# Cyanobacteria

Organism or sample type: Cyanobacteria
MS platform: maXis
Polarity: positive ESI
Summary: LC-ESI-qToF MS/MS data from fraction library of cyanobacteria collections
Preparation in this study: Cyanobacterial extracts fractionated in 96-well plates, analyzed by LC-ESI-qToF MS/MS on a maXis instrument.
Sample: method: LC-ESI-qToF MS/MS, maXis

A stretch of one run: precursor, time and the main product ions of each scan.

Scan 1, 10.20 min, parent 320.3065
[147.1163, 29%] [184.8866, 100%] [195.1283, 36%] [196.1138, 33%] [201.1235, 33%] [252.8772, 25%] [252.9610, 28%] [277.1772, 29%] [298.1747, 36%] [318.2088, 59%]

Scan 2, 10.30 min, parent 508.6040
[127.1590, 16%] [163.1070, 17%] [226.9646, 19%] [287.1027, 23%] [306.8991, 19%] [371.1651, 19%] [491.5424, 16%] [505.4208, 100%] [506.3636, 17%] [506.4279, 100%]

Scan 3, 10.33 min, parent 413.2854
[86.0621, 22%] [173.1034, 29%] [214.2505, 26%] [301.1413, 48%] [301.2141, 22%] [303.1689, 32%] [306.9372, 25%] [410.4746, 100%] [411.3014, 32%] [411.4777, 23%]

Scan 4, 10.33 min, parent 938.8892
[161.1356, 4%] [226.9489, 9%] [253.2684, 5%] [320.8654, 4%] [379.1842, 4%] [466.5350, 100%] [467.5380, 40%] [468.5329, 10%] [870.3165, 4%] [936.5486, 5%]

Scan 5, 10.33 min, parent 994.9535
[158.9726, 7%] [398.3217, 7%] [473.1062, 8%] [473.3183, 8%] [495.3054, 13%] [519.3706, 8%] [522.5972, 100%] [523.6022, 60%] [524.6072, 14%] [991.6130, 9%]

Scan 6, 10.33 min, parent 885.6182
[410.4727, 16%] [411.4755, 13%] [413.2642, 39%] [414.2675, 10%] [415.2710, 9%] [494.5682, 37%] [495.3005, 100%] [495.5682, 25%] [496.3012, 31%] [496.5798, 14%]

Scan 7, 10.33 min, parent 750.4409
[226.9450, 16%] [397.2943, 12%] [491.2606, 16%] [495.3122, 12%] [709.3788, 100%] [710.3835, 39%] [711.3803, 63%] [712.3780, 26%] [747.4970, 26%] [747.5717, 13%]

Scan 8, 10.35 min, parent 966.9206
[131.0554, 6%] [270.9920, 6%] [413.2578, 7%] [494.5654, 100%] [495.2984, 70%] [495.5696, 35%] [496.3028, 13%] [496.5731, 11%] [497.3018, 8%] [630.7664, 7%]

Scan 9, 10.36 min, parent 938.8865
[466.4015, 9%] [466.5329, 100%] [467.5332, 14%] [468.5469, 8%] [565.3104, 8%] [571.3126, 8%] [595.3518, 9%] [634.8651, 8%] [935.5662, 12%] [936.5773, 11%]

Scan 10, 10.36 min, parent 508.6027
[210.1129, 79%] [255.2864, 73%] [270.3306, 100%] [306.8912, 66%] [308.8854, 64%] [336.7947, 66%] [467.1712, 69%] [474.2921, 71%] [474.7863, 68%] [505.7999, 71%]

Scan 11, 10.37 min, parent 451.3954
[133.1033, 32%] [141.0556, 100%] [148.1196, 25%] [161.0931, 40%] [177.7929, 31%] [179.1072, 42%] [197.1162, 77%] [226.9534, 29%] [413.2590, 29%] [449.2100, 29%]

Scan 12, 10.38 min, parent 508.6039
[184.8845, 63%] [206.8883, 60%] [242.8452, 67%] [256.2986, 67%] [303.8686, 64%] [306.8946, 99%] [334.1407, 82%] [505.4171, 100%] [506.3639, 79%] [507.0897, 64%]

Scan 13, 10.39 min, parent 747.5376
[159.0324, 11%] [319.2267, 11%] [477.2853, 14%] [494.5668, 20%] [693.3409, 19%] [709.3798, 100%] [710.3824, 61%] [711.3793, 43%] [744.4701, 16%] [745.4863, 36%]

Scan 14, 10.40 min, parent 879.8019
[169.0264, 5%] [226.9496, 7%] [347.2221, 5%] [385.1714, 6%] [451.3746, 100%] [452.3772, 41%] [453.3815, 13%] [456.8864, 5%] [457.2353, 5%] [569.3445, 5%]

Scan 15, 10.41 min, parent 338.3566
[142.1280, 42%] [198.1797, 62%] [207.2119, 32%] [226.2184, 40%] [237.2576, 34%] [240.2302, 32%] [254.2483, 72%] [255.2545, 32%] [303.3019, 75%] [321.3173, 100%]

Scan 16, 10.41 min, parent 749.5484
[226.9479, 14%] [493.2553, 9%] [494.5598, 17%] [495.5655, 11%] [693.3491, 13%] [709.3780, 100%] [710.3831, 43%] [711.3788, 59%] [712.3784, 21%] [747.4905, 10%]

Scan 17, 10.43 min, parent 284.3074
[84.9666, 100%] [141.0526, 90%] [182.1933, 73%] [216.2325, 80%] [238.2455, 82%] [241.8783, 69%] [248.8901, 71%] [253.0838, 73%] [265.2558, 69%] [267.2856, 78%]

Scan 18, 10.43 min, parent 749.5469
[709.3769, 100%] [710.3807, 46%] [711.3801, 47%] [712.3796, 24%] [713.3715, 10%] [746.4587, 7%] [746.4802, 13%] [746.8488, 10%] [747.4456, 6%] [747.4911, 11%]

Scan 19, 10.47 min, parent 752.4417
[209.0861, 9%] [545.2975, 10%] [693.3514, 13%] [709.3762, 100%] [710.3772, 73%] [711.3730, 96%] [712.3810, 36%] [713.3812, 22%] [713.4540, 10%] [749.4922, 14%]

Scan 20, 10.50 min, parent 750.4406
[226.9527, 6%] [466.5329, 4%] [495.5692, 5%] [709.3788, 100%] [710.3815, 39%] [711.3795, 69%] [712.3797, 16%] [713.3777, 5%] [746.8531, 4%] [748.4995, 4%]

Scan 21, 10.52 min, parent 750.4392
[693.3398, 6%] [694.3499, 7%] [695.3475, 5%] [709.3789, 100%] [710.3791, 37%] [711.3786, 55%] [712.3839, 20%] [713.3932, 6%] [746.4898, 8%] [747.5035, 6%]

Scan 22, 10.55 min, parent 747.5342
[265.9706, 6%] [507.2530, 5%] [561.3441, 6%] [693.3517, 6%] [708.7309, 6%] [709.3838, 100%] [709.5236, 6%] [710.3825, 49%] [711.3804, 22%] [745.4873, 9%]

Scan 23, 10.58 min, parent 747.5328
[141.0551, 4%] [226.9492, 8%] [494.5548, 5%] [693.3508, 6%] [709.3787, 100%] [710.3805, 35%] [710.4525, 5%] [711.3796, 25%] [727.4829, 4%] [745.4889, 10%]

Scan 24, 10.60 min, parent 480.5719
[185.1575, 65%] [228.2630, 67%] [235.1249, 68%] [242.2804, 95%] [284.8229, 63%] [312.0829, 70%] [345.2361, 65%] [410.3378, 100%] [439.3335, 65%] [442.8532, 72%]

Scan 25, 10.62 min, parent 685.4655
[329.2014, 68%] [386.0171, 55%] [404.9115, 55%] [433.2515, 61%] [443.8744, 61%] [468.3781, 63%] [583.8564, 55%] [605.3560, 62%] [634.8792, 55%] [683.4210, 100%]

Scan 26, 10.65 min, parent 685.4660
[226.9492, 70%] [243.9415, 49%] [352.9012, 56%] [359.2182, 55%] [494.5619, 94%] [510.8033, 63%] [620.4317, 51%] [653.9500, 52%] [683.4069, 74%] [683.4578, 100%]

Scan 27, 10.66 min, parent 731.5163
[158.9634, 24%] [162.1398, 24%] [335.1810, 100%] [336.1891, 34%] [419.2776, 31%] [430.9197, 31%] [475.2299, 85%] [476.2274, 44%] [495.5731, 38%] [686.4304, 33%]

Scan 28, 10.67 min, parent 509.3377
[133.0862, 56%] [226.9467, 100%] [256.2984, 68%] [306.8868, 88%] [363.2079, 59%] [439.7424, 71%] [444.8953, 60%] [489.8209, 64%] [506.4146, 59%] [506.5488, 85%]

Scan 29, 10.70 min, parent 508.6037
[146.1134, 33%] [226.9506, 68%] [256.3020, 58%] [306.8951, 47%] [308.8910, 66%] [344.1578, 34%] [365.3207, 36%] [418.4419, 34%] [461.3469, 36%] [506.5663, 100%]

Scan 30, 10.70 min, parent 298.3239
[133.1094, 42%] [184.8861, 100%] [184.9304, 31%] [185.8912, 38%] [215.0226, 39%] [256.9105, 36%] [258.9019, 31%]

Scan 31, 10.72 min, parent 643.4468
[158.9696, 60%] [247.1269, 84%] [252.8654, 46%] [284.8268, 54%] [321.1640, 47%] [387.1689, 100%] [441.2513, 48%] [442.8652, 73%] [472.1138, 49%] [496.2788, 56%]

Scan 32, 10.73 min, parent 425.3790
[146.9639, 90%] [189.1550, 78%] [190.9935, 88%] [268.9902, 88%] [272.2119, 90%] [388.7576, 70%] [400.3529, 100%] [422.3514, 82%] [422.3923, 80%] [423.2763, 78%]

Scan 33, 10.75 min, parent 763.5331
[226.9435, 28%] [419.2659, 28%] [473.2486, 27%] [522.6042, 40%] [603.3846, 100%] [604.3905, 30%] [617.3992, 48%] [657.3871, 24%] [729.4824, 25%] [761.4926, 31%]

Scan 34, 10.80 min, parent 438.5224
[106.0573, 53%] [149.1753, 59%] [186.8819, 57%] [211.1587, 65%] [228.2668, 51%] [320.8685, 51%] [330.6791, 61%] [340.3576, 100%] [415.2079, 54%] [436.1369, 51%]

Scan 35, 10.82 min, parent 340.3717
[131.1237, 26%] [154.9650, 23%] [200.0407, 28%] [201.9794, 25%] [228.2306, 31%] [291.2145, 21%] [299.3096, 25%] [322.9430, 20%] [338.3436, 100%]

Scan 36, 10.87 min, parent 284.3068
[107.0929, 92%] [108.8903, 83%] [147.0003, 81%] [218.9869, 85%] [241.0497, 100%] [242.1387, 79%] [242.1635, 98%] [243.8824, 87%] [249.9214, 81%] [282.2767, 87%]

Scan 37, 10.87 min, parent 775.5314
[158.9698, 36%] [379.2077, 80%] [380.2159, 42%] [417.0610, 34%] [519.2572, 100%] [520.2607, 49%] [758.4958, 43%] [771.5075, 35%] [773.3548, 40%] [773.5130, 79%]

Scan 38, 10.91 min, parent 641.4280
[184.8934, 44%] [245.1143, 100%] [301.2061, 65%] [311.9268, 53%] [419.2708, 51%] [441.2556, 68%] [474.1985, 54%] [542.4194, 45%] [639.3984, 53%] [639.4481, 57%]

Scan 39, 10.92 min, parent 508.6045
[226.9611, 64%] [270.3178, 100%] [318.7889, 57%] [371.1690, 56%] [462.1606, 64%] [489.4222, 53%] [492.4961, 56%] [505.5141, 55%] [505.8005, 53%] [506.5650, 84%]

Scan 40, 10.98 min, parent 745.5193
[226.9468, 17%] [362.9203, 8%] [519.3245, 6%] [657.3939, 8%] [658.3914, 7%] [693.3392, 12%] [709.3797, 100%] [710.3865, 19%] [743.4779, 11%] [743.5569, 7%]

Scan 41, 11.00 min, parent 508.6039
[158.9681, 44%] [226.9505, 77%] [284.2961, 54%] [306.8943, 84%] [371.1642, 54%] [471.7926, 52%] [475.2885, 77%] [498.9333, 41%] [505.4154, 63%] [506.5616, 100%]

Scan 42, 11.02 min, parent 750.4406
[709.3806, 100%] [710.3820, 36%] [711.3806, 47%] [712.3820, 21%] [713.3782, 5%] [747.4958, 4%]

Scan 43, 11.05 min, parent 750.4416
[693.3546, 7%] [709.3801, 100%] [710.3828, 55%] [711.3804, 48%] [712.3796, 24%] [746.8387, 4%] [747.4937, 4%] [747.8524, 5%]

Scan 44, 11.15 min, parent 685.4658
[195.0967, 47%] [226.9512, 46%] [280.9061, 58%] [284.8058, 45%] [334.1613, 48%] [430.9181, 54%] [618.7496, 45%] [656.1958, 57%] [669.4532, 65%] [683.4428, 100%]

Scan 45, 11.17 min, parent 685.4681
[147.0912, 68%] [375.2424, 68%] [413.2652, 78%] [415.2380, 70%] [455.4686, 73%] [498.8873, 71%] [502.9812, 92%] [667.5298, 70%] [683.4678, 89%] [683.5280, 100%]

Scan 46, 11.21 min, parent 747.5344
[158.9602, 10%] [349.1598, 9%] [362.9272, 9%] [587.4153, 9%] [693.3463, 13%] [709.3770, 100%] [710.3790, 47%] [711.3771, 31%] [712.3832, 9%] [744.8196, 11%]

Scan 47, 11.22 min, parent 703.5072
[158.9614, 26%] [226.9489, 50%] [362.9256, 42%] [430.9115, 100%] [431.9178, 24%] [498.8975, 20%] [566.8824, 22%] [615.3833, 52%] [616.3903, 39%] [685.4597, 43%]

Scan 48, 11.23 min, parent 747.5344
[163.1497, 8%] [226.9496, 18%] [341.1913, 9%] [398.3040, 9%] [693.3450, 11%] [709.3785, 100%] [710.3816, 49%] [711.3803, 44%] [744.8317, 13%] [745.5095, 10%]

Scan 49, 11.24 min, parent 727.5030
[226.9529, 11%] [252.8767, 13%] [294.9301, 14%] [524.8329, 13%] [637.3743, 16%] [685.4337, 100%] [686.4406, 33%] [687.4367, 17%] [688.4528, 11%] [725.4453, 17%]

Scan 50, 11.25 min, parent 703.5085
[193.0465, 21%] [226.9522, 46%] [362.9275, 33%] [430.9147, 100%] [498.9049, 25%] [566.8923, 21%] [615.3878, 79%] [616.3894, 41%] [685.4641, 93%] [686.4683, 32%]

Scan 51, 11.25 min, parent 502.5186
[123.0805, 47%] [149.0175, 44%] [184.8889, 74%] [226.9509, 100%] [247.1261, 53%] [388.8549, 49%] [461.3353, 46%] [499.3507, 62%] [500.5159, 99%] [500.8220, 64%]

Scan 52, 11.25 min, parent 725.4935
[131.0237, 10%] [221.1218, 11%] [301.1966, 9%] [409.1633, 14%] [459.2813, 10%] [572.4034, 9%] [685.4346, 100%] [686.4357, 40%] [687.4479, 13%] [722.4708, 11%]

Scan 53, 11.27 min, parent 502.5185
[182.8863, 76%] [226.9511, 71%] [252.8696, 91%] [265.9520, 64%] [282.3185, 64%] [320.8563, 100%] [321.8620, 73%] [363.9128, 68%] [375.9095, 80%] [388.8448, 82%]

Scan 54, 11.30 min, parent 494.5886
[226.9506, 100%] [242.2827, 52%] [270.3153, 43%] [492.5459, 40%]

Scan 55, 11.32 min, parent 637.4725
[158.9607, 61%] [176.0775, 60%] [211.0938, 27%] [226.9482, 100%] [297.2813, 20%] [357.1876, 21%] [362.9238, 45%] [363.9319, 30%] [430.9139, 43%] [431.9303, 35%]

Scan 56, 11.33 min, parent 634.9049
[176.0780, 24%] [226.9505, 100%] [269.1667, 18%] [294.9385, 18%] [362.9254, 48%] [430.9094, 53%] [498.8956, 27%] [609.4348, 14%] [619.4274, 13%] [620.7535, 12%]

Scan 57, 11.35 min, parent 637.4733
[158.9637, 33%] [176.0820, 23%] [226.9494, 76%] [362.9261, 100%] [430.9095, 47%] [498.8948, 33%] [566.8936, 21%] [620.4341, 26%] [634.4189, 23%] [635.4236, 34%]

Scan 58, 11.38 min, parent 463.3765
[135.1145, 27%] [137.0905, 21%] [226.9479, 100%] [242.2868, 22%] [245.1205, 30%] [268.8071, 19%] [294.9313, 26%] [406.0314, 21%] [460.2697, 20%] [461.3122, 19%]

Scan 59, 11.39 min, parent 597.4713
[158.9670, 15%] [226.9493, 32%] [227.9686, 12%] [362.9211, 27%] [441.2162, 12%] [497.2776, 100%] [498.2770, 67%] [499.2888, 14%] [553.3389, 12%] [554.3404, 17%]

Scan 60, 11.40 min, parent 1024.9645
[158.9654, 6%] [226.9528, 10%] [243.9363, 10%] [264.1272, 6%] [362.9302, 9%] [494.5665, 100%] [495.5702, 38%] [496.5692, 10%] [770.8441, 6%] [813.4367, 5%]

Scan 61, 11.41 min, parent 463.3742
[116.1162, 40%] [158.9646, 41%] [213.1715, 38%] [226.9536, 100%] [227.9581, 60%] [228.0423, 38%] [242.2835, 72%] [259.1371, 43%] [270.3242, 65%] [461.4350, 39%]

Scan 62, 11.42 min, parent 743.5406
[172.9802, 54%] [175.9641, 59%] [200.9513, 59%] [215.0406, 52%] [349.2006, 75%] [491.3484, 60%] [494.5576, 100%] [545.3881, 57%] [573.4990, 60%] [654.5159, 66%]

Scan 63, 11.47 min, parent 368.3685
[130.0863, 14%] [252.8701, 23%] [282.3142, 92%] [283.3180, 20%] [308.3304, 18%] [313.3257, 15%] [326.3404, 100%] [327.3416, 55%] [366.2492, 17%] [366.3688, 20%]

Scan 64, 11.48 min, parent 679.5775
[226.9477, 19%] [281.1333, 100%] [282.1422, 23%] [356.3863, 13%] [393.2606, 26%] [420.9328, 11%] [676.4227, 13%] [676.4709, 13%] [676.5666, 19%] [677.4348, 16%]

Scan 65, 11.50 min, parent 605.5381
[158.9643, 16%] [194.1267, 15%] [235.1289, 100%] [236.1301, 17%] [249.1505, 13%] [282.3180, 12%] [292.2395, 12%] [371.8159, 12%] [538.2272, 12%] [603.4040, 54%]

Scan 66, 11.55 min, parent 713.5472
[142.9933, 54%] [226.9550, 100%] [263.1407, 45%] [362.9229, 49%] [405.2661, 44%] [420.7994, 48%] [430.9190, 58%] [460.2927, 45%] [629.4079, 52%] [711.4937, 58%]

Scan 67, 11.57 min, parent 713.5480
[226.9497, 100%] [397.4322, 37%] [427.2423, 39%] [457.2744, 56%] [534.8546, 39%] [577.4813, 44%] [642.3472, 37%] [646.5410, 37%] [710.4685, 40%] [711.4788, 67%]

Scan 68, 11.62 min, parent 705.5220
[159.0298, 19%] [227.0418, 70%] [363.0751, 47%] [431.0858, 100%] [432.0936, 17%] [491.4863, 18%] [494.7667, 12%] [499.0979, 38%] [500.1066, 11%] [567.1152, 20%]

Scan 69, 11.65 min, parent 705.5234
[193.0880, 69%] [227.0009, 89%] [277.2021, 100%] [305.2393, 47%] [307.2211, 46%] [391.3306, 38%] [431.0102, 51%] [491.4052, 44%] [631.5552, 38%] [687.6318, 46%]

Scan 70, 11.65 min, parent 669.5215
[158.9977, 39%] [227.0024, 100%] [313.1919, 28%] [363.0122, 60%] [405.3492, 28%] [431.0068, 85%] [432.0451, 25%] [474.0815, 34%] [615.4485, 33%] [667.6254, 29%]

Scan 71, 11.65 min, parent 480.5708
[188.0601, 38%] [225.1466, 38%] [227.0040, 41%] [229.2782, 43%] [256.3228, 100%] [271.8429, 38%] [309.2203, 37%] [438.2945, 44%] [447.1738, 36%] [477.3574, 41%]

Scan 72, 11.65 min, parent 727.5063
[215.0755, 89%] [226.9981, 35%] [273.2378, 35%] [320.9356, 46%] [329.2082, 57%] [413.3244, 29%] [555.4448, 31%] [685.5952, 100%] [686.5880, 46%] [725.7100, 31%]

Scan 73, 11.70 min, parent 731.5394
[193.0913, 36%] [431.0128, 44%] [445.3881, 38%] [494.6782, 46%] [499.0112, 47%] [657.5910, 100%] [658.5894, 45%] [727.6539, 50%] [728.6375, 46%] [729.6475, 33%]

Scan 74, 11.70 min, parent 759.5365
[163.0696, 20%] [227.0020, 15%] [345.2810, 16%] [363.2966, 100%] [363.3381, 25%] [364.3050, 45%] [503.3746, 58%] [504.3748, 24%] [755.6808, 22%] [757.7023, 25%]

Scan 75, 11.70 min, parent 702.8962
[193.0912, 37%] [227.0033, 100%] [277.2046, 68%] [307.2205, 43%] [363.0104, 40%] [419.3689, 34%] [431.0152, 68%] [575.4908, 56%] [631.5668, 100%] [632.5628, 69%]

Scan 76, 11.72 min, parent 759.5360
[226.9530, 47%] [363.2148, 70%] [364.2233, 18%] [419.2368, 18%] [419.2769, 16%] [503.2636, 61%] [504.2649, 30%] [713.4561, 50%] [756.5262, 16%] [757.5241, 100%]

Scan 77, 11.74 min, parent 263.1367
[115.0604, 6%] [115.9653, 7%] [129.9976, 6%] [136.1111, 7%] [162.1039, 6%] [177.9650, 8%] [202.9757, 6%] [219.2631, 7%] [261.1294, 100%]

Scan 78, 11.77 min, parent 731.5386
[158.9623, 38%] [226.9496, 100%] [362.9214, 37%] [430.9143, 65%] [494.5642, 49%] [601.3677, 68%] [727.4722, 70%] [728.4695, 61%] [729.4837, 65%] [729.5916, 26%]

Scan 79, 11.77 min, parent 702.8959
[158.9615, 10%] [226.9502, 35%] [294.9412, 16%] [347.1466, 21%] [362.9281, 13%] [419.2697, 15%] [430.9117, 28%] [575.3540, 21%] [603.3849, 100%] [604.3864, 31%]

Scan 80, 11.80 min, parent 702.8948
[159.0050, 22%] [227.0060, 90%] [277.2068, 20%] [347.2288, 26%] [363.0190, 24%] [431.0193, 100%] [499.0224, 23%] [567.0294, 27%] [603.5352, 50%] [604.5349, 29%]

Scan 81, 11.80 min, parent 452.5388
[158.9991, 55%] [187.0812, 100%] [188.0947, 51%] [261.0880, 35%] [319.0712, 36%] [320.9371, 39%] [386.2718, 37%] [435.4385, 40%] [449.4075, 31%] [450.3431, 40%]

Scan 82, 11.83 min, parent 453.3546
[187.0825, 100%] [191.0195, 34%] [214.0707, 31%] [227.0113, 31%] [237.1300, 26%] [262.0932, 28%] [360.6867, 28%] [371.2488, 35%] [380.8928, 48%] [385.1235, 33%]

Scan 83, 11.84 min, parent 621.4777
[165.1015, 45%] [176.1256, 46%] [468.4704, 100%] [469.4799, 43%] [488.9950, 48%] [581.6328, 60%] [582.6304, 49%] [583.6293, 43%] [618.6370, 51%] [619.5869, 52%]

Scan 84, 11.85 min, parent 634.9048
[159.0035, 32%] [227.0082, 58%] [228.0147, 11%] [235.1893, 13%] [275.2288, 12%] [363.0177, 42%] [364.0154, 10%] [431.0240, 100%] [499.0137, 13%] [631.7212, 9%]

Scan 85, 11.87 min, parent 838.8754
[159.0425, 17%] [227.0609, 100%] [295.0826, 16%] [363.0979, 15%] [431.1225, 25%] [499.1418, 26%] [567.1694, 33%] [701.7958, 19%] [703.2047, 32%] [771.2226, 17%]

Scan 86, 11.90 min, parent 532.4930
[159.0020, 23%] [227.0067, 97%] [291.0521, 29%] [295.0196, 28%] [329.0826, 23%] [398.4574, 23%] [487.9613, 29%] [501.5049, 25%] [529.4093, 26%] [530.6532, 100%]

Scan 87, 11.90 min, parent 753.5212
[227.0055, 62%] [441.3624, 44%] [613.5053, 44%] [665.5600, 92%] [709.5406, 51%] [710.5554, 61%] [711.5485, 100%] [735.6516, 52%] [736.6558, 79%] [751.7900, 47%]

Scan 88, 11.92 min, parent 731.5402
[277.1429, 20%] [430.9153, 20%] [561.3760, 13%] [602.4156, 13%] [643.4196, 100%] [644.4244, 37%] [645.4296, 12%] [713.5001, 69%] [714.5046, 41%] [715.5099, 15%]

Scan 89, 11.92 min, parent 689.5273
[226.9502, 12%] [291.1952, 14%] [391.2430, 14%] [415.2443, 15%] [431.2423, 27%] [621.4449, 12%] [671.4891, 32%] [672.4968, 21%] [687.4838, 100%] [687.5430, 18%]

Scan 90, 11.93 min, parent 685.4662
[191.0692, 67%] [226.9544, 100%] [391.2455, 65%] [397.2961, 74%] [443.2746, 75%] [468.3668, 64%] [614.2394, 63%] [671.4954, 67%] [682.5937, 68%] [683.4395, 79%]

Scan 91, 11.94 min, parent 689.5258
[227.0062, 11%] [419.3931, 5%] [431.0163, 5%] [431.3759, 5%] [459.3785, 6%] [671.6492, 7%] [672.6561, 6%] [685.6235, 5%] [686.6114, 11%] [687.6529, 100%]

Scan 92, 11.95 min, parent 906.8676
[227.0090, 100%] [363.0183, 19%] [431.0244, 17%] [515.3768, 19%] [520.3771, 15%] [575.4157, 15%] [661.4634, 18%] [703.0520, 18%] [903.7900, 33%] [904.7921, 24%]

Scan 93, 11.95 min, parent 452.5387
[146.1507, 79%] [173.0186, 74%] [187.0790, 100%] [200.9203, 74%] [363.0092, 87%] [371.2974, 83%] [388.9509, 70%] [449.4044, 74%] [449.5099, 74%]

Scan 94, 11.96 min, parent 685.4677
[159.0051, 45%] [227.0097, 49%] [269.0229, 40%] [279.8220, 40%] [291.2665, 84%] [380.0089, 41%] [431.3465, 64%] [448.0088, 56%] [671.6716, 100%] [682.6976, 41%]

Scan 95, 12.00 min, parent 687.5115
[227.0579, 34%] [291.3357, 66%] [319.3796, 35%] [323.2965, 35%] [407.3937, 29%] [419.4751, 47%] [431.4467, 33%] [432.4437, 32%] [671.8074, 57%] [685.7672, 100%]

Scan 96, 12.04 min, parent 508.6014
[186.1831, 54%] [226.9484, 56%] [250.2526, 35%] [256.2639, 43%] [270.3133, 48%] [284.3268, 38%] [306.8888, 40%] [492.4788, 53%] [505.5478, 44%] [506.5541, 100%]

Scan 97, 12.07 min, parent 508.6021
[226.9522, 67%] [250.2519, 54%] [256.2638, 100%] [257.2655, 48%] [271.3176, 51%] [371.1567, 43%] [411.9101, 55%] [492.4763, 43%] [506.5550, 66%] [506.9713, 41%]

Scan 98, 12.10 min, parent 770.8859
[158.9636, 25%] [221.9250, 9%] [226.9509, 100%] [362.9265, 15%] [430.9119, 33%] [498.9008, 13%] [566.8960, 10%] [634.8671, 21%] [702.8763, 8%] [767.5089, 8%]

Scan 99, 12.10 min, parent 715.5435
[158.9648, 49%] [226.9523, 68%] [432.2478, 34%] [441.2567, 45%] [442.2717, 41%] [589.3677, 87%] [651.7600, 42%] [697.5009, 100%] [698.5103, 81%] [699.5045, 41%]

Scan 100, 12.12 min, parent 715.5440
[226.9562, 49%] [362.9207, 21%] [419.2736, 26%] [420.8277, 21%] [441.2617, 27%] [589.3699, 32%] [603.3795, 21%] [697.5035, 100%] [698.5043, 45%] [699.5130, 27%]

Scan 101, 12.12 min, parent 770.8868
[158.9648, 30%] [226.9510, 100%] [264.1423, 12%] [362.9255, 36%] [430.9109, 40%] [451.3662, 11%] [498.9040, 38%] [566.8895, 18%] [634.8736, 20%] [702.8636, 11%]

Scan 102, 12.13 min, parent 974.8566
[158.9627, 17%] [226.9516, 100%] [362.9269, 37%] [430.9118, 24%] [466.5367, 16%] [480.5584, 21%] [494.5702, 19%] [702.8643, 44%] [737.4924, 16%] [770.8560, 23%]

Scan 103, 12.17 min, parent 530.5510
[112.1393, 22%] [159.0000, 42%] [227.0050, 100%] [229.0142, 14%] [240.0150, 15%] [331.1717, 19%] [348.8994, 14%] [363.0096, 38%] [431.0194, 14%] [528.6817, 27%]

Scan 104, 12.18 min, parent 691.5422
[209.1230, 62%] [227.0033, 79%] [293.2397, 55%] [449.3959, 64%] [463.4142, 57%] [520.4932, 43%] [617.5830, 100%] [688.6391, 67%] [688.9264, 53%] [689.6674, 88%]

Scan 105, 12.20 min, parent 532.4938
[159.0447, 5%] [227.0638, 20%] [235.2982, 5%] [529.6317, 6%] [529.8160, 5%] [530.6279, 4%] [530.7861, 100%]

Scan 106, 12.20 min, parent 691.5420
[227.0607, 59%] [377.4474, 37%] [405.4854, 34%] [436.4822, 30%] [477.5433, 38%] [617.7350, 92%] [618.7368, 45%] [647.7635, 100%] [648.7663, 48%] [689.8416, 65%]

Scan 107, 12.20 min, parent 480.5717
[134.0442, 100%] [135.1297, 80%] [159.0472, 91%] [227.0554, 96%] [239.0940, 98%] [260.1959, 91%] [401.8483, 87%] [473.5652, 80%] [478.2426, 96%] [478.8959, 80%]

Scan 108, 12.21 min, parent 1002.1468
[227.0604, 28%] [363.0974, 9%] [431.1207, 15%] [466.7588, 10%] [494.8051, 100%] [495.8087, 37%] [496.8089, 12%] [508.7855, 9%] [531.0877, 8%] [703.1888, 9%]

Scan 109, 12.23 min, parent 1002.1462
[140.1656, 11%] [227.0616, 36%] [363.1041, 10%] [389.0462, 9%] [494.8041, 100%] [495.8113, 78%] [496.8165, 22%] [509.7998, 10%] [567.1705, 11%] [962.7621, 10%]

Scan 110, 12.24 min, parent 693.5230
[227.0615, 9%] [391.3925, 14%] [419.4781, 8%] [421.0882, 9%] [561.6454, 9%] [647.7623, 100%] [648.7646, 67%] [649.7691, 17%] [691.1218, 9%] [691.8455, 49%]

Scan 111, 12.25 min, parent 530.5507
[95.1312, 28%] [159.0405, 100%] [227.0613, 80%] [244.2122, 23%] [261.0631, 27%] [353.2781, 23%] [431.1241, 23%] [437.4094, 34%] [528.7681, 24%] [528.8066, 43%]

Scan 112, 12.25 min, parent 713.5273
[319.3461, 75%] [420.4819, 66%] [457.4798, 98%] [458.4833, 100%] [459.4903, 71%] [479.4179, 66%] [507.3583, 69%] [697.8344, 92%] [698.8605, 72%] [699.8342, 74%]

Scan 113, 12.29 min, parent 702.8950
[159.0401, 15%] [227.0603, 39%] [295.0787, 6%] [363.1031, 34%] [431.1231, 100%] [432.1212, 14%] [499.1404, 22%] [567.1647, 29%] [634.8431, 7%] [635.1808, 5%]

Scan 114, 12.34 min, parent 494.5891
[227.0615, 100%]

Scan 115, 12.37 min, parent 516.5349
[72.0972, 58%] [193.1717, 49%] [201.1352, 47%] [227.0597, 100%] [244.0545, 68%] [348.3769, 51%] [455.0230, 47%] [513.2566, 67%] [514.6828, 49%] [514.7785, 66%]

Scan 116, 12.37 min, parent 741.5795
[201.0957, 43%] [223.2073, 42%] [227.0587, 100%] [236.2596, 42%] [419.4749, 41%] [467.4933, 56%] [573.7551, 44%] [723.8473, 47%] [737.9019, 52%] [739.7925, 41%]

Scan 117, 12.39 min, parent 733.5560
[159.0390, 31%] [193.1392, 65%] [227.0593, 77%] [277.2731, 37%] [307.2957, 32%] [363.1016, 36%] [431.1206, 100%] [491.5372, 36%] [494.8003, 42%] [715.8698, 43%]

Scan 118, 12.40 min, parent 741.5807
[227.0607, 68%] [235.2448, 88%] [295.0846, 51%] [301.3622, 79%] [337.0852, 75%] [363.3957, 55%] [486.5658, 51%] [643.2469, 70%] [723.8765, 100%] [739.8590, 70%]
